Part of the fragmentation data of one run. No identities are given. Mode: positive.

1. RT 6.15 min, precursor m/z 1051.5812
225.161; 13
245.113; 72
342.180; 22
373.170; 9
383.226; 10
427.264; 7
455.266; 35
583.323; 100
584.326; 29
807.475; 20
808.483; 13
827.425; 91
828.436; 40
1051.582; 13

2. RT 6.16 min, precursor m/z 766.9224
169.134; 17
227.102; 38
310.139; 16
344.180; 100
381.215; 29
409.207; 75
410.210; 21
455.263; 21
480.278; 22
508.276; 90
509.278; 32
583.323; 76
584.328; 17
607.343; 34

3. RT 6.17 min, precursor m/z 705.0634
226.153; 33
229.151; 14
230.113; 9
244.129; 24
245.113; 100
246.117; 13
254.151; 17
308.198; 9
342.182; 14
411.187; 12
427.272; 10
583.325; 33
584.329; 10
638.349; 10

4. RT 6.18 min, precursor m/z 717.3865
169.133; 14
245.113; 100
246.116; 11
310.139; 14
381.213; 20
409.208; 47
410.209; 11
455.266; 11
480.282; 12
508.276; 40
509.278; 12
583.323; 44
584.325; 15
607.342; 12

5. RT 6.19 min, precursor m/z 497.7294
116.071; 100
120.079; 17
136.075; 37
229.153; 28
233.128; 34
244.093; 34
248.087; 29
261.123; 17
331.125; 15
342.095; 15
359.118; 51
456.177; 19
478.196; 19
489.165; 15

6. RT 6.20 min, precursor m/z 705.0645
226.155; 33
229.153; 18
244.128; 60
245.113; 100
246.117; 16
254.149; 21
340.152; 19
342.179; 15
397.247; 12
411.186; 26
455.261; 17
583.323; 23
584.326; 12
638.345; 18

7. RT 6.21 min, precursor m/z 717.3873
169.134; 12
245.113; 100
246.115; 13
310.140; 11
342.179; 8
381.213; 20
409.208; 40
455.264; 13
480.282; 10
508.275; 41
509.279; 12
583.323; 40
584.325; 13
607.346; 14

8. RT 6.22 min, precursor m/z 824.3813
212.103; 25
229.154; 100
230.156; 11
275.101; 11
288.120; 11
376.151; 10
440.250; 58
441.251; 12
473.167; 21
491.177; 61
492.181; 14
534.216; 28
562.213; 38
647.303; 19

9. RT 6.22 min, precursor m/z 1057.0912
245.113; 100
246.117; 9
254.145; 4
342.181; 6
373.169; 6
455.264; 7
472.294; 5
583.324; 29
584.326; 14
682.395; 4
827.427; 32
828.431; 15
829.432; 4
1032.611; 5

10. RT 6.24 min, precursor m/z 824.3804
212.103; 27
217.082; 11
229.155; 100
230.156; 18
274.090; 16
376.151; 11
440.249; 64
441.254; 15
473.166; 18
491.178; 54
492.179; 15
534.219; 32
562.214; 37
647.304; 18

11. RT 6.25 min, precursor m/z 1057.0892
229.150; 5
245.112; 100
246.114; 14
254.150; 6
344.179; 9
373.169; 16
486.263; 4
583.326; 38
584.332; 10
827.431; 31
828.422; 18
829.428; 5
926.494; 5
1033.618; 6

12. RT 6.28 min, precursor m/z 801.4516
195.117; 6
213.121; 5
229.156; 9
230.112; 7
244.126; 4
245.114; 6
263.140; 18
360.192; 100
361.194; 21
412.185; 7
452.181; 6
459.260; 6
638.346; 9
799.496; 9

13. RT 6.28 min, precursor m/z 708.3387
133.086; 11
212.102; 14
229.153; 100
230.109; 12
241.082; 26
244.129; 20
245.112; 41
259.093; 30
330.125; 18
342.178; 11
440.248; 33
452.184; 19
534.226; 20
647.303; 13

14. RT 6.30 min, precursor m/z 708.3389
133.088; 11
177.114; 10
212.101; 24
229.154; 100
230.156; 12
241.081; 41
245.114; 22
259.093; 23
302.134; 13
330.130; 23
440.251; 29
452.180; 13
534.220; 11
647.302; 12

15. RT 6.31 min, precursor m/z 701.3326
167.081; 11
183.147; 8
212.100; 17
227.066; 15
229.154; 100
230.115; 14
230.159; 15
245.077; 19
245.114; 13
288.118; 10
316.113; 32
440.253; 14
441.245; 12
534.218; 13

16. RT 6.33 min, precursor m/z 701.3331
133.086; 21
177.113; 15
212.103; 18
227.107; 6
229.155; 100
230.118; 10
245.082; 9
245.119; 9
309.142; 9
316.117; 15
440.247; 16
441.254; 7
534.228; 15
644.012; 10

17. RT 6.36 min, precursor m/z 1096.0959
227.100; 9
245.114; 9
344.181; 100
345.184; 20
409.244; 10
472.244; 10
583.326; 13
584.328; 10
638.351; 14
827.428; 9
848.449; 9
926.498; 29
948.475; 10
949.481; 14

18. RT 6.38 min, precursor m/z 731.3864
197.126; 21
212.104; 24
229.155; 60
244.126; 19
245.113; 100
344.177; 40
406.195; 21
409.210; 37
437.199; 49
440.252; 24
536.274; 32
583.322; 69
584.328; 21
635.341; 22

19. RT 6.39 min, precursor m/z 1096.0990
227.103; 8
230.115; 8
245.113; 12
344.182; 100
345.185; 14
440.247; 15
472.238; 15
583.328; 13
594.324; 11
638.356; 19
827.425; 13
926.500; 11
927.503; 11
948.480; 11

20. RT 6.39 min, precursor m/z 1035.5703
245.113; 100
246.116; 7
373.169; 7
537.301; 5
583.324; 26
584.327; 12
638.350; 10
639.344; 5
827.427; 26
828.434; 15
848.442; 7
849.462; 6
1032.604; 7
1033.613; 7

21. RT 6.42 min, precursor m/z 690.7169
212.101; 9
227.067; 11
229.154; 41
245.114; 100
246.114; 15
342.180; 15
406.193; 16
440.250; 14
455.261; 13
486.263; 8
583.326; 30
584.329; 9
638.352; 12
647.298; 7

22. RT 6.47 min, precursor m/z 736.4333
133.084; 8
177.108; 9
229.153; 9
244.129; 9
307.125; 13
406.195; 100
407.197; 18
408.202; 4

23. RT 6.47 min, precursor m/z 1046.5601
215.137; 11
244.127; 8
245.114; 100
246.116; 16
255.108; 6
308.196; 9
357.170; 7
373.171; 9
551.245; 8
583.319; 17
638.349; 10
827.439; 14
828.435; 8
850.408; 8

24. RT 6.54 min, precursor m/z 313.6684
116.070; 16
178.060; 14
188.043; 5
205.072; 6
206.056; 36
273.134; 100
274.138; 13
301.128; 15

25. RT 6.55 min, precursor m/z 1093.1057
215.145; 12
244.136; 16
245.110; 20
326.215; 13
344.180; 100
345.185; 30
376.187; 11
472.234; 11
583.323; 20
829.445; 12
847.416; 13
864.437; 13
926.491; 22
927.503; 19

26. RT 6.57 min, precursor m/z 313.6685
116.072; 9
156.103; 6
178.063; 9
183.150; 6
206.055; 27
207.057; 5
217.069; 5
273.135; 100
274.137; 11
301.128; 14
302.129; 8

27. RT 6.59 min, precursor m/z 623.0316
183.149; 9
273.135; 15
331.954; 12
351.959; 8
393.971; 21
413.976; 14
415.973; 15
455.986; 19
475.992; 21
477.989; 41
540.005; 100
541.009; 12
558.016; 33
623.030; 90

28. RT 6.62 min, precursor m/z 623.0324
273.133; 10
289.943; 7
331.955; 12
351.959; 8
393.971; 21
413.976; 14
415.973; 13
455.987; 19
475.993; 20
477.989; 39
540.005; 98
541.008; 11
558.015; 33
623.031; 100

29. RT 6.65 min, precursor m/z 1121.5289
229.152; 3
230.115; 5
244.130; 4
245.112; 5
365.211; 4
373.170; 3
583.318; 5
584.329; 4
594.330; 6
595.316; 4
596.321; 3
1104.494; 13
1105.492; 6
1121.524; 100

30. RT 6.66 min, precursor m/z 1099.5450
183.148; 7
230.113; 15
337.224; 44
338.226; 9
359.160; 12
365.218; 83
366.220; 17
440.254; 9
506.230; 9
577.299; 5
594.322; 100
595.331; 29
596.325; 7
871.454; 6

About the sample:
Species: Cutibacterium acnes
MS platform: maXis
This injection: strain: KPA171202; setting: anaerobic; method: C18 reversed phase, maXis Q-TOF, ESI positive; medium: BHI with XAD16; extract: methanol-water (4:1); treatment: monoculture; material: culture XAD16 extract
Project: C.acnes and S.aureus BHI coculture Pre XAD
Repository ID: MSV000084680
